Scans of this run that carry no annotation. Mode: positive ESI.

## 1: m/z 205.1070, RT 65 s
mz|Abundance %
91.057|11.84
115.060|49.95
116.064|8.44
117.065|27.69
118.071|100.00
119.074|11.19
130.071|26.81
132.086|22.63
142.070|35.91
143.077|72.95
144.084|31.62
146.065|64.50
147.069|4.36
155.066|6.22
159.097|11.15
160.085|5.36
170.066|19.10
188.078|5.81

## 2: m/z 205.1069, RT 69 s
mz|Abundance %
91.058|8.45
115.060|48.02
116.063|5.52
117.064|27.37
118.071|100.00
119.074|8.09
130.070|24.54
132.086|23.96
142.071|26.32
143.077|58.64
144.085|32.03
145.088|3.78
146.065|55.81
147.068|5.86
155.065|3.40
159.096|9.50
170.065|15.71
188.075|6.05

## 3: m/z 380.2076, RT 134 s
mz|Abundance %
112.092|8.20
127.096|4.21
130.056|8.33
147.086|4.06
183.134|7.89
200.155|10.40
211.149|4.73
212.104|3.65
213.094|15.89
227.121|9.51
255.116|15.41
272.140|100.00
273.143|18.80
315.182|46.19
316.179|10.13
358.158|4.09
375.184|20.65
376.187|3.62

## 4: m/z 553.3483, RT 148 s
mz|Abundance %
130.055|2.34
147.082|11.53
183.154|7.23
197.134|2.29
211.149|22.38
212.152|3.12
227.108|5.75
244.135|100.00
245.137|10.88
292.206|2.61
310.217|3.60
343.202|2.53

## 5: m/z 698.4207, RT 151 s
mz|Abundance %
183.154|26.37
199.112|5.85
211.149|40.82
215.144|6.58
217.123|54.20
218.126|5.97
268.170|19.90
294.186|18.60
312.196|100.00
313.199|15.69
318.170|41.06
319.174|6.06
365.220|6.00
383.232|15.16
482.297|5.81
510.291|6.24
528.303|22.38
529.308|6.71

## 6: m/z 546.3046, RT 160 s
mz|Abundance %
116.078|4.49
136.083|5.68
143.123|5.27
171.109|2.75
233.134|100.00
234.137|10.97
261.129|39.79
262.132|10.14
268.170|3.63
279.138|15.62
280.142|3.21
376.193|8.17

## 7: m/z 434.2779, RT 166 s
mz|Abundance %
110.076|14.79
120.086|11.86
129.107|35.57
147.082|42.09
169.131|12.44
216.139|30.76
227.109|15.42
244.134|100.00
245.135|22.97
254.155|15.47
256.172|17.13
263.142|19.48
270.191|13.31
297.199|24.08
315.205|24.79
353.223|13.18
369.252|19.45
412.258|14.14

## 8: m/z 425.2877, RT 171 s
mz|Abundance %
116.076|13.79
120.088|9.72
126.061|4.50
169.138|49.17
183.154|36.13
184.155|4.53
197.135|46.00
198.140|4.65
211.149|100.00
212.153|12.55
215.144|10.16
310.218|6.29
312.196|14.39

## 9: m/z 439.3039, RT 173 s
mz|Abundance %
98.066|4.52
120.086|2.28
126.059|3.17
183.154|13.46
195.117|3.45
211.148|14.60
229.159|100.00
230.163|13.75
326.211|66.11
327.214|13.07

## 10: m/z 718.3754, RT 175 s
mz|Abundance %
120.086|4.59
147.083|4.94
155.121|3.85
171.084|2.89
195.119|2.47
203.128|11.94
217.136|4.51
227.109|3.04
231.120|8.51
244.135|50.39
245.131|11.40
341.185|100.00
342.187|18.84
343.194|2.58
344.199|2.38
378.187|3.48
404.167|3.82
488.250|6.01

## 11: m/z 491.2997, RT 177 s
mz|Abundance %
120.087|2.62
136.081|16.89
183.154|2.37
217.140|2.04
229.160|100.00
230.162|10.93
235.148|14.65
236.154|2.57
244.135|3.08
245.133|28.71
246.136|5.11
263.142|2.03

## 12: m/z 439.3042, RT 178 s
mz|Abundance %
98.065|4.28
116.076|2.10
126.060|2.85
183.154|17.07
184.157|2.50
195.118|2.50
211.149|22.56
212.152|2.88
229.160|100.00
230.162|10.28
326.211|57.52
327.213|10.45

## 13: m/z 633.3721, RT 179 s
mz|Abundance %
171.082|12.98
183.155|56.15
211.149|95.65
212.150|11.77
242.155|23.80
247.110|16.05
292.134|100.00
293.120|72.07
294.124|14.36
310.144|61.72
311.153|15.03
324.231|17.25
339.204|70.02
340.201|12.04
423.223|13.01
452.285|19.26
520.275|38.33
521.273|12.40

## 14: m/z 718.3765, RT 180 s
mz|Abundance %
120.087|7.39
147.079|4.20
155.093|6.40
171.082|5.96
195.119|3.96
203.125|9.69
217.134|5.72
226.124|4.40
231.122|6.54
244.135|52.69
245.131|15.70
268.133|3.59
286.150|3.85
341.186|100.00
342.187|18.95
357.183|4.20
404.167|4.49
488.252|5.65

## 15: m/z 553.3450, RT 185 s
mz|Abundance %
126.058|2.80
141.104|2.24
155.117|5.13
167.128|2.03
183.120|5.79
195.119|3.51
200.145|26.66
201.138|2.71
228.137|4.84
229.159|99.46
230.161|12.60
263.143|2.87
325.193|2.43
326.211|100.00
327.215|20.50

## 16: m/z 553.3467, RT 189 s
mz|Abundance %
120.083|2.38
126.060|3.34
183.120|5.33
195.118|3.91
200.143|29.17
201.141|3.37
228.138|6.76
229.159|100.00
230.160|10.53
263.143|5.58
325.187|2.64
326.210|95.07
327.212|15.11
328.213|3.09
360.191|4.96

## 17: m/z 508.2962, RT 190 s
mz|Abundance %
120.086|14.42
136.081|62.70
137.079|11.62
147.119|14.69
155.087|50.20
183.155|31.69
217.137|48.00
229.159|100.00
230.164|18.73
233.131|14.77
240.174|13.60
244.170|62.40
245.140|12.66
249.169|13.56
252.140|27.12
261.127|14.77
337.225|61.72
365.221|30.62

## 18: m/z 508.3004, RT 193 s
mz|Abundance %
120.087|8.75
127.094|9.08
136.082|41.75
147.119|9.91
155.088|29.66
183.155|21.36
217.139|32.62
229.160|100.00
230.161|19.34
233.137|14.03
240.176|11.81
244.171|60.60
245.137|10.65
249.165|13.09
252.141|20.51
261.128|11.56
337.227|51.32
365.223|22.94

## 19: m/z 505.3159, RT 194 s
mz|Abundance %
120.084|11.05
136.081|35.11
155.087|35.94
183.154|22.22
217.137|23.30
229.160|100.00
230.162|11.94
233.132|11.61
244.169|52.34
245.135|14.34
249.165|12.41
252.138|18.53
261.126|13.89
302.166|10.20
337.225|46.85
365.221|17.54
390.179|12.30
484.291|12.34

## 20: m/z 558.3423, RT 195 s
mz|Abundance %
171.154|4.60
195.118|3.81
199.149|2.62
263.143|100.00
264.146|13.49
360.193|70.51
361.198|16.69
362.200|2.46

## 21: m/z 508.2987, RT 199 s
mz|Abundance %
120.088|16.35
136.081|42.38
147.117|12.21
155.087|53.96
183.154|33.45
217.138|63.67
226.159|13.62
233.132|29.57
240.174|20.81
244.170|100.00
245.143|16.43
252.139|31.62
261.128|17.83
304.696|15.14
337.227|76.81
338.228|19.29
365.221|46.04
484.293|10.78

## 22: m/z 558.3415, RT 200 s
mz|Abundance %
171.154|3.59
195.120|2.82
199.148|3.12
263.143|100.00
264.146|12.23
360.195|75.63
361.197|15.98

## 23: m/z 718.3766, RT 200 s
mz|Abundance %
120.086|4.54
143.089|2.66
147.083|5.14
155.120|4.58
171.081|4.58
203.126|9.47
217.136|4.68
227.113|2.64
229.156|2.93
231.121|12.02
244.136|48.80
245.132|8.07
254.155|2.54
324.166|2.89
341.186|100.00
342.186|21.74
343.194|2.56
488.249|4.89

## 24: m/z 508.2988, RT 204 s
mz|Abundance %
120.085|38.11
129.108|13.73
136.082|34.30
147.118|16.28
155.087|40.09
183.154|29.71
217.139|62.01
226.158|31.64
233.133|41.72
240.173|18.84
244.170|100.00
245.142|22.88
252.139|35.74
261.126|22.16
337.227|85.60
338.231|19.95
365.220|57.23
366.221|14.40

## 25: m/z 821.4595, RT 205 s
mz|Abundance %
127.092|10.83
155.087|16.71
169.139|61.18
197.134|12.84
215.144|100.00
216.146|13.35
272.165|58.30
310.216|14.45
338.139|69.73
339.143|16.89
385.247|25.39
409.210|60.60
410.214|18.12
437.204|94.78
438.205|20.45
550.286|21.18
581.369|13.45
607.310|11.93

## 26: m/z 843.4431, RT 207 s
mz|Abundance %
171.082|18.63
215.143|18.87
226.123|22.53
272.163|17.78
338.138|20.10
339.151|14.98
373.209|60.04
407.225|27.88
409.212|30.56
437.204|21.79
504.278|88.05
505.285|18.63
603.348|100.00
604.348|31.41
744.357|72.71
745.358|24.85

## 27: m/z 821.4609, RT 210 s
mz|Abundance %
155.087|9.91
169.138|36.87
197.134|12.73
215.144|77.29
216.145|9.52
272.164|47.61
273.166|9.03
338.138|48.24
339.143|9.45
367.235|10.30
385.246|26.83
409.209|61.23
410.211|14.59
437.204|100.00
438.207|25.66
550.288|16.53
581.367|16.22
607.311|9.74

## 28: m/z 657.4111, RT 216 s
mz|Abundance %
126.061|2.27
169.138|2.76
171.154|9.48
195.119|2.39
197.135|3.38
199.149|13.50
263.143|64.50
264.146|9.71
296.204|2.36
298.215|2.19
360.194|100.00
361.198|20.69
362.199|2.84

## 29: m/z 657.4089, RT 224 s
mz|Abundance %
116.077|7.62
171.152|8.94
197.132|5.71
199.149|9.78
217.138|7.34
226.157|18.37
227.107|7.62
245.128|4.14
263.142|66.75
264.146|11.66
360.194|100.00
361.197|30.59
362.196|4.04

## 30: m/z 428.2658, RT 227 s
mz|Abundance %
169.139|20.83
171.119|27.78
197.133|41.97
198.137|6.88
199.113|45.19
200.118|7.46
236.145|8.07
263.144|46.00
264.145|7.53
280.169|20.36
296.201|31.08
298.180|100.00
299.185|16.93
369.253|19.96
379.236|8.89
395.266|11.75
397.245|59.52
398.248|11.71

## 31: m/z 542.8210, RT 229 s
mz|Abundance %
166.089|3.60
169.138|13.38
181.107|4.36
197.135|26.44
199.115|5.80
202.124|3.27
213.100|4.67
230.119|21.45
263.144|100.00
264.148|21.08
296.199|21.98
297.202|3.31
298.179|12.95
331.166|11.87
360.195|49.61
361.198|7.87
395.263|3.12
397.245|6.37

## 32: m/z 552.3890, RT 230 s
mz|Abundance %
183.155|20.96
184.158|2.62
211.149|46.00
212.152|5.62
229.160|100.00
230.162|11.07
306.221|5.36
324.229|8.10
342.241|3.47
421.281|2.08
439.295|2.60

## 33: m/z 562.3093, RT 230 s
mz|Abundance %
120.087|22.77
129.108|14.64
169.138|9.67
171.082|11.07
181.103|12.42
197.133|9.62
209.097|8.94
217.136|15.09
226.158|29.27
263.143|100.00
264.149|22.45
274.158|9.22
303.178|12.15
320.166|8.81
326.176|12.33
373.227|11.70
389.221|20.86
536.289|21.18

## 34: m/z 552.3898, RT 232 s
mz|Abundance %
183.155|18.27
184.158|2.72
211.150|42.46
212.152|5.48
229.160|100.00
230.162|9.86
306.220|4.16
324.232|7.18
342.241|3.64
421.280|2.06
439.293|2.41

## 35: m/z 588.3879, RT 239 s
mz|Abundance %
120.086|26.73
183.154|37.28
199.184|8.39
211.149|54.79
212.152|6.72
217.138|71.04
218.141|8.91
227.180|7.42
231.175|17.07
245.134|100.00
246.138|15.88
324.231|22.05
325.233|5.16
358.216|34.84
359.217|9.52
441.309|14.16
443.306|7.26
471.297|12.78

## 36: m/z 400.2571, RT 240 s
mz|Abundance %
112.093|41.85
142.103|18.73
155.087|24.39
169.113|42.19
183.154|16.53
186.141|23.01
197.107|76.66
214.134|100.00
215.137|21.85
217.139|29.25
221.110|19.89
249.104|28.20
295.184|14.45
311.187|44.04

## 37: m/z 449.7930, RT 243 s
mz|Abundance %
112.092|13.07
142.103|8.20
155.086|7.21
157.113|9.48
169.113|20.94
183.154|11.40
186.138|6.48
197.107|25.10
214.135|26.39
217.137|10.13
231.173|7.61
294.162|6.70
311.187|12.76
413.231|28.69
414.233|10.38
430.256|100.00
431.260|30.37
441.221|11.00

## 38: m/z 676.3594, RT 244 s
mz|Abundance %
120.086|7.62
129.107|7.29
166.090|6.08
169.139|6.14
181.101|5.88
197.134|8.14
201.109|10.19
209.098|7.01
217.138|15.55
226.159|23.10
229.105|7.28
245.132|12.62
263.142|100.00
264.147|12.21
326.171|11.43
376.171|13.15
389.218|11.02
536.281|5.69

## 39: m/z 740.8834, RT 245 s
mz|Abundance %
166.094|6.08
169.135|5.70
181.100|6.23
185.098|12.41
209.094|8.83
217.138|28.08
218.144|5.70
226.157|24.90
229.161|6.23
233.100|21.20
245.132|10.25
261.098|9.58
263.143|100.00
264.147|15.50
326.173|7.04
360.190|12.89
389.221|6.41
588.302|6.49

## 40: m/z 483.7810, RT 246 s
mz|Abundance %
140.075|10.41
169.138|52.78
184.143|9.42
197.133|67.68
263.142|100.00
264.143|13.23
292.132|19.73
294.184|12.71
296.200|79.64
297.203|11.08
310.142|25.76
360.192|37.82
361.198|8.47
367.271|9.56
381.215|28.74
393.252|13.77
395.268|35.72
409.208|24.18

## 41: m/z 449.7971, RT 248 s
mz|Abundance %
112.093|11.07
127.092|6.37
142.103|7.41
155.088|10.11
169.114|17.47
183.155|10.12
186.141|5.47
197.109|17.77
214.135|25.93
217.138|8.67
231.176|7.12
294.161|5.40
311.189|10.14
413.232|31.47
414.237|6.92
430.259|100.00
431.261|30.88
441.228|13.87

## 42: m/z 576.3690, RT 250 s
mz|Abundance %
127.094|18.74
155.086|29.20
183.153|27.73
211.148|18.07
231.174|32.93
254.156|17.63
313.696|22.14
331.197|30.00
342.207|47.73
342.711|26.29
356.203|21.09
390.732|100.00
391.234|51.27
391.736|15.54
404.729|96.78
405.231|41.94
410.253|21.53
447.271|13.71

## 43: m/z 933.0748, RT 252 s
mz|Abundance %
171.078|3.86
263.140|11.35
360.192|100.00
361.196|27.39
362.197|3.59
381.217|4.08
409.207|9.72
459.255|4.51
508.278|15.86
607.346|4.26
898.549|15.61
899.558|8.28

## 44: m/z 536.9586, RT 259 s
mz|Abundance %
120.087|19.06
129.108|29.15
136.082|14.82
169.137|20.87
195.118|10.83
197.134|15.23
209.097|12.21
217.136|25.15
226.159|46.24
240.139|18.64
245.136|16.26
263.144|100.00
264.152|20.91
326.174|17.60
355.200|9.59
371.193|12.41
376.175|11.11
389.202|13.06

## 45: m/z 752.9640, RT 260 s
mz|Abundance %
183.155|3.67
195.119|2.58
211.149|5.76
263.143|68.55
264.145|11.65
296.199|2.33
308.203|5.04
312.197|3.32
360.194|100.00
361.197|24.29
362.203|4.00
376.222|2.21
409.244|3.61
424.746|2.19
459.263|2.98
537.303|4.21
638.348|4.37
751.443|3.47

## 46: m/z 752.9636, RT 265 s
mz|Abundance %
195.117|4.21
197.133|3.25
211.149|6.04
263.144|61.43
264.146|10.67
296.200|3.92
308.201|5.82
360.194|100.00
361.198|24.04
362.204|2.72
391.229|2.42
395.269|2.35
409.245|2.77
424.753|2.48
541.296|2.39
620.334|2.45
638.345|3.43
751.433|2.56

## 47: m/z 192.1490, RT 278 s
mz|Abundance %
91.059|81.79
92.063|7.87
109.071|11.73
118.070|10.93
119.055|100.00
120.058|18.55

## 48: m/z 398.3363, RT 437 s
mz|Abundance %
138.133|12.16
156.069|5.47
166.124|7.32
184.139|18.13
352.323|100.00
353.326|37.87

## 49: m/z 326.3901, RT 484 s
mz|Abundance %
184.213|16.37
186.227|100.00
187.227|14.89

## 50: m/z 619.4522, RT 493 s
mz|Abundance %
245.941|10.32
289.949|15.36
309.959|9.26
311.951|10.66
329.953|8.63
333.952|11.09
351.964|13.55
373.970|10.38
393.974|27.71
413.976|15.09
415.971|8.77
455.982|22.87
475.996|33.26
477.989|43.30
540.005|100.00
541.007|9.54
558.011|36.06

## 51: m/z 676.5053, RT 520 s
mz|Abundance %
135.123|6.55
237.226|15.44
280.269|5.10
299.264|10.92
311.260|9.55
535.473|100.00
536.475|41.60
537.483|8.13

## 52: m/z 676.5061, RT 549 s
mz|Abundance %
95.089|8.02
219.212|5.55
237.223|14.42
268.267|6.09
280.267|9.45
299.264|4.75
311.259|6.18
535.471|100.00
536.478|36.30
537.480|11.55

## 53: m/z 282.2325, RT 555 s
mz|Abundance %
106.071|4.06
134.102|100.00
135.106|11.51
210.134|16.15
211.141|20.03
212.145|3.18

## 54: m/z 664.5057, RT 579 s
mz|Abundance %
95.090|6.42
207.212|3.30
225.229|4.73
268.266|14.49
299.259|11.58
521.458|19.45
522.459|8.64
523.472|100.00
524.475|42.50
525.474|11.91

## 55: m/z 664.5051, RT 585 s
mz|Abundance %
109.104|3.09
111.123|2.42
123.123|3.46
207.214|4.37
225.226|3.09
268.269|11.01
269.272|3.55
299.262|9.64
300.261|2.98
521.458|12.38
522.463|4.14
523.471|100.00
524.475|35.64
525.481|5.83
661.498|4.33
662.488|2.67

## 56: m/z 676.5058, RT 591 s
mz|Abundance %
111.121|6.09
219.212|7.43
237.227|9.03
268.269|10.36
280.260|8.26
299.261|5.11
311.261|4.80
535.470|100.00
536.475|43.31
537.476|10.63

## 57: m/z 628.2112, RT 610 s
mz|Abundance %
167.060|8.34
223.069|41.63
224.067|11.39
225.049|30.37
267.002|13.18
281.054|13.88
285.013|43.75
286.013|9.14
287.008|6.15
299.065|52.88
300.065|15.50
301.061|7.67
341.020|8.95
355.072|100.00
356.072|34.18
357.071|20.72
359.031|35.52
360.030|11.84

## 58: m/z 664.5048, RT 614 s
mz|Abundance %
95.088|3.74
109.106|3.20
111.122|2.12
137.136|2.59
207.215|2.54
225.229|2.62
268.266|14.83
269.271|3.22
299.263|10.37
521.458|8.98
522.460|2.96
523.471|100.00
524.474|43.58
525.474|6.11

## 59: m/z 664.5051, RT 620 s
mz|Abundance %
95.091|2.40
109.106|2.75
137.137|2.79
207.215|4.33
225.226|3.74
268.269|14.89
269.271|2.37
299.261|10.76
300.266|2.14
521.458|4.97
522.458|3.06
523.472|100.00
524.476|38.28
525.475|7.84

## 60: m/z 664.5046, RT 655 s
mz|Abundance %
109.107|4.44
207.216|4.25
225.225|3.81
268.268|9.88
299.262|10.67
300.271|2.87
521.461|5.95
523.471|100.00
524.473|33.79
525.471|5.42

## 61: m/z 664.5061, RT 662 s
mz|Abundance %
109.105|6.20
207.217|4.68
268.268|10.15
299.262|8.56
521.454|7.52
523.472|100.00
524.476|34.52
525.475|5.23

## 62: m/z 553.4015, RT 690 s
mz|Abundance %
263.204|7.20
313.184|100.00
314.188|14.22
315.187|3.31
550.630|4.68

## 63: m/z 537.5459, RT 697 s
mz|Abundance %
281.298|14.64
282.283|100.00
283.287|25.81
299.065|3.34
299.311|11.43

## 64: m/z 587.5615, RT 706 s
mz|Abundance %
282.165|3.08
306.128|8.56
324.212|3.08
362.189|23.11
363.192|4.78
418.252|30.05
419.252|9.88
474.313|100.00
475.315|26.05
476.317|5.71
530.374|22.74
531.375|10.06

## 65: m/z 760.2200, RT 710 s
mz|Abundance %
223.068|62.11
224.068|13.57
225.049|30.54
226.046|7.89
267.001|13.85
281.055|22.94
285.015|28.71
299.065|72.22
300.067|16.92
301.065|12.66
355.071|100.00
356.073|36.13
357.070|19.80
359.032|14.15
360.031|11.38
371.101|13.88
373.083|8.29
429.090|15.36

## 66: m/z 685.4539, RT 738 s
mz|Abundance %
495.259|51.53
496.266|100.00
552.334|56.46

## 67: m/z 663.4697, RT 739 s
mz|Abundance %
327.078|7.37
383.141|19.69
384.141|5.02
439.205|34.28
440.207|8.33
495.265|100.00
496.270|28.44
497.270|7.90
551.326|63.92
552.334|16.72
553.333|4.53
607.388|14.07
608.384|7.34

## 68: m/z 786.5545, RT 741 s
mz|Abundance %
123.097|9.11
124.092|100.00
125.087|6.42
383.146|5.01
439.203|10.48
495.268|28.78
496.265|9.72
551.328|30.40
552.331|7.18
607.387|25.93
608.392|8.59
663.449|5.84

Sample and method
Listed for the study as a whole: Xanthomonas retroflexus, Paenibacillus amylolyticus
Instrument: microTOF LC
Run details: medium: 50% tryptic soy agar; extract: pooled methanol, butanol and ethyl acetate; time: 48 h
Data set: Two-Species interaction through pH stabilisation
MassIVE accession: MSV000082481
